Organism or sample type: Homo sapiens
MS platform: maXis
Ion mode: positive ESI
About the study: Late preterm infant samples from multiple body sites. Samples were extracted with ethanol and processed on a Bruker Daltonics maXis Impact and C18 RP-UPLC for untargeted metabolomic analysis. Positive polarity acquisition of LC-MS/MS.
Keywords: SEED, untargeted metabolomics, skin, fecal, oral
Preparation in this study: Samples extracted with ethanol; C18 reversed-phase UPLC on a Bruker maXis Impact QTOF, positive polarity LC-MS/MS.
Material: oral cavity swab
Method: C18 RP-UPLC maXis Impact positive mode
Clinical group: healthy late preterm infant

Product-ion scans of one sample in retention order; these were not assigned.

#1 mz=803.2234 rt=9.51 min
# s (> 30 %)
803.2233; 184.0727
# m (10–30 %)
467.3114; 438.2893; 525.3496; 583.3984; 175.1306; 554.3727
# w (≤ 10 %)
505.3332; 467.8081; 679.4636; 186.1253; 99.0817; 795.5469; 244.1671; 409.2691; 612.4134; 117.0915; 438.7891; 737.5012; 157.1027; 496.3320

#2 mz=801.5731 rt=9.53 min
# s (> 30 %)
184.0734; 438.2861; 117.0900; 175.1326; 795.5420; 467.3125; 737.5045; 496.3268; 525.3528; 409.2622; 583.3958
# m (10–30 %)
554.3748; 447.2964; 389.2490; 554.8715; 796.5483; 563.3739; 371.2389; 438.7862; 467.8054; 583.9021; 612.4223

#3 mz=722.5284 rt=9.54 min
# s (> 30 %)
117.0919; 184.0726; 363.2889; 447.2895; 438.2870; 467.3098; 409.2660; 438.7911; 679.4650; 563.3657; 389.2478; 621.4145; 337.2744; 380.2443; 505.3409; 351.2265; 467.8071; 175.1336; 186.1234; 525.3508; 496.8354; 622.4301

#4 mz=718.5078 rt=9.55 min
# s (> 30 %)
184.0736
# m (10–30 %)
577.5205; 438.2885; 117.0908; 505.3335; 447.2891; 389.2485; 563.3702; 467.3071; 496.3303; 175.1331; 679.4564; 525.3523; 380.2467; 409.7641; 409.2672; 621.4203; 115.0752; 186.1239; 233.1726; 467.8163; 438.7897

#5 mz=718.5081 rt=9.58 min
# s (> 30 %)
184.0731; 447.2932; 409.2678; 577.5188; 438.2902
# m (10–30 %)
175.1329; 496.3271; 380.2476; 117.0922; 467.3112; 679.4632; 621.4144; 505.3276; 157.1028; 578.5223; 99.0810; 563.3753; 115.0754; 438.7906; 554.3713; 389.2523; 87.0442

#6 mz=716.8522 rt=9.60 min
# s (> 30 %)
184.0734; 577.5225; 467.3108; 578.5247; 117.0911; 438.2863
# m (10–30 %)
447.2925; 496.3317; 389.2488; 380.2462; 409.2691; 505.3361; 525.3446; 157.1027; 621.4142; 409.7700; 563.3752; 233.1770; 175.1320; 157.1214; 467.8141; 438.7929

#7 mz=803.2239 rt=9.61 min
# s (> 30 %)
803.2234
# m (10–30 %)
184.0728; 496.3302; 554.3704; 409.2648; 467.3131; 438.2831; 447.2883; 583.3945; 525.8539; 554.8765
# w (≤ 10 %)
99.0810; 525.3434; 157.1215; 612.4117; 795.5449; 467.8176; 621.4216; 679.4604; 175.1340; 117.0921; 505.3299

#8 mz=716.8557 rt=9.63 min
# s (> 30 %)
184.0739; 577.5236; 447.2951; 389.2500; 578.5212; 409.2671; 467.3112; 496.3272
# m (10–30 %)
438.2883; 380.2492; 175.1330; 505.3367; 117.0891; 621.4126; 563.3779; 679.4615; 583.3961; 496.8307; 554.3738; 351.2230; 525.8537; 99.0808

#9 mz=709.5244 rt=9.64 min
# s (> 30 %)
365.1346; 184.0737; 108.0842
# m (10–30 %)
175.1327; 366.1369; 157.1177; 117.0910; 233.1746; 115.0746; 137.1044; 99.0820; 166.1277; 563.3774; 87.0440; 505.3367
# w (≤ 10 %)
337.1045; 262.2607; 621.4174; 186.1290; 195.1488; 184.0431; 367.1436

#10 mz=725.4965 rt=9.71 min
# s (> 30 %)
725.4995
# m (10–30 %)
175.1331; 679.4597; 467.3085; 621.4147; 380.2455
# w (≤ 10 %)
409.2652; 563.3777; 363.2878; 447.2904; 117.0912; 525.3569; 505.3281; 337.2719; 339.2910; 438.2886; 554.3745; 186.1239; 389.2518; 467.8107; 313.1989; 496.3281

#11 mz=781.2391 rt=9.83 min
# s (> 30 %)
184.0729
# m (10–30 %)
117.0900; 175.1313
# w (≤ 10 %)
115.0742; 157.1215; 337.1017; 725.5014; 185.0744

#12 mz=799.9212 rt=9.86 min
# s (> 30 %)
438.2887; 496.3297; 467.3086; 117.0908; 467.8098; 525.3508; 409.2704; 447.2918; 186.1246; 737.4998; 795.5469; 554.8745; 389.2531; 380.2472; 525.8522; 157.1031; 438.7923; 563.3752; 554.3695; 621.4196; 583.8942; 184.0737

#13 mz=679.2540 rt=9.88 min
# s (> 30 %)
365.1351; 337.1042
# m (10–30 %)
366.1386
# w (≤ 10 %)
338.1039

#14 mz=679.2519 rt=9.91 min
# s (> 30 %)
365.1350; 337.1030
# m (10–30 %)
366.1382
# w (≤ 10 %)
338.1055

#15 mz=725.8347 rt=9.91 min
# s (> 30 %)
725.8353
# m (10–30 %)
337.1011
# w (≤ 10 %)
447.2948; 117.0908; 175.1328; 554.3738; 467.3109; 99.0806; 409.2714; 337.2706; 525.3630; 389.2509; 621.4194; 186.1247; 496.3288; 351.2229; 505.3282; 361.2750; 563.3853; 279.2683; 363.2856; 438.2924

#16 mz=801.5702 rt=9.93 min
# s (> 30 %)
525.3509; 117.0914; 496.3328; 467.3109; 438.2882; 554.3705; 447.2939; 505.3327; 409.2695; 175.1321; 186.1242; 679.4601; 621.4172; 389.2481; 737.4969; 795.5450; 496.8351; 612.4240; 380.2487; 233.1760; 438.7860; 554.8777

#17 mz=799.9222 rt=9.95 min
# s (> 30 %)
438.2887; 496.3334; 737.4992; 409.2671; 467.3065; 525.8561; 117.0911; 554.3703; 525.3518; 496.8315; 795.5479; 380.2479; 447.2898; 583.3899; 409.7692; 467.8100; 389.2519; 186.1249; 563.3752; 99.0810; 175.1344; 621.4176

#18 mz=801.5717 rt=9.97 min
# s (> 30 %)
496.3273; 438.2879; 117.0916; 525.3530; 380.2462; 409.2642; 737.5021; 554.3721; 175.1340; 795.5428; 186.1243; 621.4175; 467.3052; 467.8146; 233.1744; 447.2921; 563.3748; 679.4615; 554.8767; 583.3941; 438.7907; 157.1216

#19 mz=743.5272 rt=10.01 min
# s (> 30 %)
184.0732; 603.5364; 604.5363
# m (10–30 %)
505.3322; 447.2936; 115.0751; 605.5446; 175.1333; 679.4540; 467.3127; 563.3685; 380.2534; 621.4197; 438.7831; 496.3319; 583.8989
# w (≤ 10 %)
438.2924; 186.1184; 337.1037; 554.3705; 409.2669; 737.5031

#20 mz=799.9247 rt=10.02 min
# s (> 30 %)
525.3530; 467.3087; 409.2650; 496.3269; 117.0920; 438.2878; 795.5497; 389.2519; 447.2924; 175.1329; 583.3926; 554.3746; 496.8325; 612.4120; 380.2458; 621.4158; 679.4556; 525.8530; 737.5098; 467.8107; 554.8774; 505.3341

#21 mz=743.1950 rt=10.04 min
# s (> 30 %)
184.0733; 603.5319; 604.5359
# m (10–30 %)
447.2931; 175.1308; 409.2641; 438.2850; 389.2542; 467.3107; 438.7899; 496.3245; 679.4627; 409.7639; 380.2467; 117.0896; 563.3808; 621.4244; 505.3350; 525.3542; 737.4949; 262.2539; 313.1967

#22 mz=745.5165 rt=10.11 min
# s (> 30 %)
745.5153; 184.0730
# m (10–30 %)
603.5333; 409.2652; 467.3102; 496.3337; 447.2920; 604.5395; 563.3728; 380.2489; 737.5031; 438.2877; 679.4659; 505.3362
# w (≤ 10 %)
525.3535; 117.0902; 157.1045; 554.3712; 438.7957; 525.8522; 389.2509; 496.8297

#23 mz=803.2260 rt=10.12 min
# s (> 30 %)
803.2246
# m (10–30 %)
438.2892; 117.0912; 795.5423; 467.3072; 496.3313
# w (≤ 10 %)
525.8557; 554.3768; 505.3393; 380.2474; 389.2502; 409.2661; 525.3533; 583.3984; 233.1739; 447.2962; 679.4617; 737.5024; 157.1019; 157.1233; 467.8121; 99.0830

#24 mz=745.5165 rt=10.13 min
# s (> 30 %)
745.5172; 184.0734
# m (10–30 %)
603.5353; 409.2686; 438.2912; 496.3302; 737.5088; 447.2934; 467.3090; 554.3734; 505.3369
# w (≤ 10 %)
380.2455; 679.4633; 621.4211; 117.0926; 563.3773; 525.3564; 604.5386; 496.8314; 186.1263; 583.3987; 99.0818

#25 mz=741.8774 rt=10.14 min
# s (> 30 %)
184.0736; 117.0922; 603.5339; 737.4993; 438.2891; 409.2686; 467.3094; 505.3352; 496.3318; 679.4594; 525.8565; 447.2921; 186.1236; 389.2529; 467.8112; 525.3527; 496.8336; 313.1968; 380.2448; 157.1228; 621.4179; 175.1319

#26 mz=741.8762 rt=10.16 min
# s (> 30 %)
409.2641; 447.2928; 563.3767; 184.0739; 603.5356; 438.2879; 389.2519; 679.4611; 117.0898; 505.3335; 467.8112; 496.3292; 737.4985; 380.2466; 467.3085; 554.3701; 157.1229; 525.8541; 186.1248; 175.1327; 351.2243; 99.0808

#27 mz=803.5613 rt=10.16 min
# s (> 30 %)
803.5590
# m (10–30 %)
117.0908; 438.2884; 525.3536; 496.3304; 409.2664; 389.2505; 795.5442; 467.3077; 175.1344; 99.0813; 583.3942; 737.4949
# w (≤ 10 %)
467.8096; 496.8303; 380.2465; 233.1739; 371.2422; 612.4137; 525.8546; 157.1241; 621.4146

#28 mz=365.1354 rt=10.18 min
# s (> 30 %)
365.1349
# w (≤ 10 %)
243.0976

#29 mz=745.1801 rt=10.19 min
# s (> 30 %)
745.1818
# m (10–30 %)
438.2891; 467.3110; 496.3298; 184.0724
# w (≤ 10 %)
737.5062; 447.2922; 505.3345; 380.2482; 563.3779; 389.2487; 117.0906; 409.2683; 525.3529; 175.1329; 186.1223; 409.7695; 467.8082; 603.5358; 621.4128; 438.7903; 679.4612

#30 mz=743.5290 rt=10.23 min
# s (> 30 %)
438.2874; 505.3347; 175.1326; 447.2917; 409.2690; 117.0907; 467.3082; 496.3334; 621.4177; 184.0734; 679.4581; 389.2535; 563.3784; 737.5045; 186.1236; 380.2466; 603.5323; 496.8293; 525.3521; 554.3708; 583.3952; 438.7929

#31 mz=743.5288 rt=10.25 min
# s (> 30 %)
467.3091; 409.2672; 175.1328; 447.2919; 496.3330; 679.4628; 117.0914; 438.2877; 525.3529; 737.5009; 505.3335; 389.2483; 563.3800; 186.1246; 621.4216; 184.0733; 380.2469; 496.8297; 438.7903; 233.1725; 680.4663; 157.1211

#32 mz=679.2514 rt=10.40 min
# s (> 30 %)
365.1345; 337.1025
# m (10–30 %)
366.1379; 664.6254; 280.2632; 338.1073
# w (≤ 10 %)
298.2738; 262.2513

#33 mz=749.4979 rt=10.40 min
# s (> 30 %)
745.8488; 746.1862
# m (10–30 %)
746.5110; 745.5161
# w (≤ 10 %)
184.0721; 157.1227; 737.5089; 746.8686; 621.4153; 99.0804; 175.1336; 117.0901; 447.2878; 746.1142; 738.4949

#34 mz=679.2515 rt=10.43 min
# s (> 30 %)
365.1355; 337.1049
# m (10–30 %)
366.1402; 338.1078
# w (≤ 10 %)
664.6278; 262.2526; 280.2659; 367.1451

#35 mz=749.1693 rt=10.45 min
# s (> 30 %)
745.5170; 745.8511; 746.1838
# m (10–30 %)
745.1840
# w (≤ 10 %)
746.5180; 117.0914

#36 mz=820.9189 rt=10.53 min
# s (> 30 %)
117.0917; 175.1329; 438.2870; 233.1750; 496.3352; 447.2957; 525.3517; 409.2657; 186.1223; 621.4146; 554.3742; 467.3062; 389.2488; 115.0759; 157.1220; 563.3667; 467.8061; 496.8312; 380.2437; 612.4094; 409.7638; 438.7919

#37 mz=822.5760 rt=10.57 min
# s (> 30 %)
822.5693
# m (10–30 %)
795.5404; 525.3497; 117.0912; 438.2895; 496.3250; 563.3752; 409.2635; 467.3083; 525.8535; 496.8250; 175.1322; 679.4634
# w (≤ 10 %)
737.4991; 186.1224; 447.2952; 157.1217; 621.4172; 273.1864; 380.2464; 796.5490; 583.9014

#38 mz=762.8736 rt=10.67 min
# s (> 30 %)
505.3365; 117.0905; 525.3475; 438.2882; 175.1319; 563.3779; 737.5019; 447.2930; 467.3099; 380.2439; 679.4536; 157.1025; 496.8310; 184.0731; 621.4166; 525.8516; 496.3328; 115.0753; 438.7861; 409.2718; 583.8895; 389.2477

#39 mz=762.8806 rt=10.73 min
# s (> 30 %)
447.2932; 438.2866; 175.1336; 233.1760; 117.0917; 737.5018; 679.4624; 505.3332; 563.3781; 621.4191; 496.3284; 215.1451; 525.3446; 467.3156; 583.8969; 525.8549; 186.1250; 273.1887; 389.2491; 583.3859; 380.2451; 409.2717

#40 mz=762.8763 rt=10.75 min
# s (> 30 %)
175.1336; 621.4213; 467.3147; 496.3319; 438.2854; 409.2665; 447.2874; 496.8305; 117.0904; 505.3376; 679.4575; 563.3790; 157.1215; 737.5003; 525.3541; 389.2514; 583.3923; 554.3690; 186.1253; 467.8103; 99.0794; 184.0734

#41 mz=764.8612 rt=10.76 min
# s (> 30 %)
764.8622
# m (10–30 %)
438.2863; 409.2680; 679.4613; 117.0913; 467.3108; 554.3725; 525.3514; 496.3280; 737.4971; 389.2483; 505.3354; 467.8102; 447.2889; 621.4239; 438.7888; 175.1331; 738.5049
# w (≤ 10 %)
563.3723; 380.2484; 186.1254; 313.2016

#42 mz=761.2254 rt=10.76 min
# s (> 30 %)
467.3137; 496.3306; 409.2671; 117.0913; 737.5038; 389.2530; 447.2956; 438.2886; 175.1315; 505.3338; 525.3513; 186.1240; 563.3766; 679.4612; 738.4982; 467.8163; 233.1751; 157.1041; 184.0721; 525.8450; 554.8677; 496.8274

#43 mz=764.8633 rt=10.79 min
# s (> 30 %)
764.8651
# m (10–30 %)
409.2675; 467.3095; 438.2882; 496.3295; 447.2917; 737.5020; 679.4592; 525.3535; 186.1230; 380.2484; 117.0908; 389.2541; 554.3678; 505.3315; 563.3774; 621.4164; 467.8058
# w (≤ 10 %)
313.1973; 496.8351; 583.3883; 438.7905

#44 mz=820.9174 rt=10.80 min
# s (> 30 %)
175.1315; 186.1233; 496.3282; 117.0908; 467.3102; 380.2441; 525.3458; 467.8134; 447.2931; 438.2901; 795.5423; 409.2637; 108.0855; 505.3318; 496.8311; 554.3731; 737.4981; 99.0796; 679.4594; 563.3781; 612.4172; 115.0758

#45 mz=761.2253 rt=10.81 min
# s (> 30 %)
438.2881; 467.3105; 737.5021; 496.3297; 409.2697; 117.0918; 447.2915; 505.3339; 621.4163; 186.1235; 467.8107; 563.3715; 554.3687; 525.3455; 380.2469; 175.1320; 525.8512; 496.8304; 157.1210; 389.2539; 554.8784; 679.4629

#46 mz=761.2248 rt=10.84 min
# s (> 30 %)
467.3091; 496.3304; 438.2871; 117.0909; 409.2664; 554.3721; 525.3513; 447.2910; 621.4163; 409.7709; 389.2506; 737.4982; 679.4553; 175.1340; 186.1244; 233.1739; 438.7883; 467.8142; 505.3331; 380.2465; 99.0812; 371.2385

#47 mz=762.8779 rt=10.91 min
# s (> 30 %)
438.2882; 447.2897; 409.2682; 117.0910; 496.3296; 467.3112; 505.3359; 175.1317; 737.5034; 621.4180; 679.4589; 438.7906; 380.2476; 525.3495; 389.2493; 467.8095; 563.3732; 233.1725; 186.1245; 157.1214; 115.0748; 554.3746

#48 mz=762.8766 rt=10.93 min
# s (> 30 %)
117.0915; 679.4626; 438.2871; 467.3078; 505.3326; 447.2930; 389.2497; 409.2660; 737.5025; 175.1318; 563.3757; 621.4192; 496.3316; 99.0803; 380.2428; 233.1753; 467.8092; 186.1241; 525.3523; 157.1031; 583.3960; 157.1239

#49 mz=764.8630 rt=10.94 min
# s (> 30 %)
764.8619
# m (10–30 %)
438.2872; 409.2660; 467.3095; 496.3297; 525.3521; 117.0914; 447.2943; 554.3746; 737.5021; 175.1332; 505.3333; 186.1242; 380.2485
# w (≤ 10 %)
467.8104; 621.4172; 679.4600; 99.0811; 389.2509; 525.8515; 438.7905; 563.3718

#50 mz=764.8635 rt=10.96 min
# s (> 30 %)
764.8635
# m (10–30 %)
496.3274; 467.3091; 621.4185; 409.2682; 525.3510; 467.8091; 505.3335; 447.2914; 117.0906; 438.2881; 737.5021; 679.4601
# w (≤ 10 %)
380.2453; 389.2516; 554.3715; 563.3751; 438.7867; 186.1243; 583.3982; 175.1325; 554.8739

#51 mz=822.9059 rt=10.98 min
# s (> 30 %)
822.9064
# m (10–30 %)
438.2872; 409.2684; 467.3091; 447.2936; 496.3302; 554.3728; 117.0914; 525.8531; 186.1234; 737.5035; 505.3346; 795.5445; 525.3508; 380.2444; 157.1022; 175.1332; 554.8765; 438.7904; 389.2457; 583.3922; 583.9025

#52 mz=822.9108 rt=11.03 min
# s (> 30 %)
822.9094
# m (10–30 %)
496.3282; 438.2890; 467.3081; 554.3694; 525.3519; 409.2671; 447.2953; 795.5511; 117.0915; 467.8167; 175.1325; 438.7890
# w (≤ 10 %)
737.5052; 380.2473; 496.8286; 554.8760; 233.1740; 186.1221; 351.2274; 796.5499; 389.2519

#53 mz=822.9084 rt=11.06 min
# s (> 30 %)
822.9067
# m (10–30 %)
496.3337; 525.3533; 438.2882; 467.3102; 554.3738; 737.4982; 447.2949; 409.2689; 795.5401; 117.0918; 438.7887; 525.8533; 99.0810; 505.3310; 186.1232; 380.2458; 612.4134; 389.2514; 496.8330; 679.4590
# w (≤ 10 %)
175.1334

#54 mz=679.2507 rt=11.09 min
# s (> 30 %)
365.1356; 337.1037
# m (10–30 %)
366.1382
# w (≤ 10 %)
338.1075

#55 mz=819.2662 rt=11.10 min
# s (> 30 %)
175.1328; 525.3516; 496.3329; 467.3064; 409.2637; 117.0908; 554.3734; 438.2871; 186.1252; 233.1758; 467.8052; 583.3943; 621.4227; 99.0814; 737.5012; 380.2485; 496.8306; 157.1211; 795.5436; 554.8741; 679.4558; 505.3340

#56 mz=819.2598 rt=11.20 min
# s (> 30 %)
496.3312; 525.3536; 554.3730; 467.3081; 117.0918; 175.1333; 438.2878; 447.2929; 737.5033; 380.2453; 679.4645; 525.8522; 505.3394; 186.1246; 467.8112; 583.3945; 641.4319; 157.1217; 99.0800; 795.5408; 409.2641; 409.7718

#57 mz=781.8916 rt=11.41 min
# s (> 30 %)
467.3112; 438.2898; 175.1324; 409.2649; 737.4971; 496.3326; 117.0912; 621.4187; 215.1454; 505.3359; 525.3529; 409.7713; 99.0790; 467.8188; 525.8534; 447.2917; 563.3775; 496.8342; 554.8755; 487.3215; 679.4633; 554.3748

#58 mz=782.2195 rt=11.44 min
# s (> 30 %)
525.3466; 467.8126; 737.4993; 679.4625; 438.2897; 496.3353; 175.1326; 467.3073; 496.8327; 563.3815; 389.2556; 583.3860; 447.2907; 215.1483; 409.2668; 621.4168; 117.0892; 505.3356; 186.1243; 380.2448; 525.8500; 99.0799

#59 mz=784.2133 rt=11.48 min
# s (> 30 %)
784.2095
# m (10–30 %)
467.3091; 496.3303; 679.4629; 525.3511; 447.2914; 438.2845; 389.2475; 117.0910; 554.3807
# w (≤ 10 %)
563.3792; 175.1319; 737.5053; 409.7697; 409.2658; 583.3896; 505.3341; 525.8549; 371.2410; 467.8113; 233.1752; 621.4274

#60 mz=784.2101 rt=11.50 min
# s (> 30 %)
784.2083
# m (10–30 %)
525.3500; 496.3281; 438.2880; 467.3063; 409.2653; 525.8545; 737.5057
# w (≤ 10 %)
554.3745; 117.0912; 467.8059; 389.2513; 621.4108; 447.2894; 99.0797; 380.2467; 496.8316; 583.3943; 409.7682; 679.4548; 505.3305; 563.3815
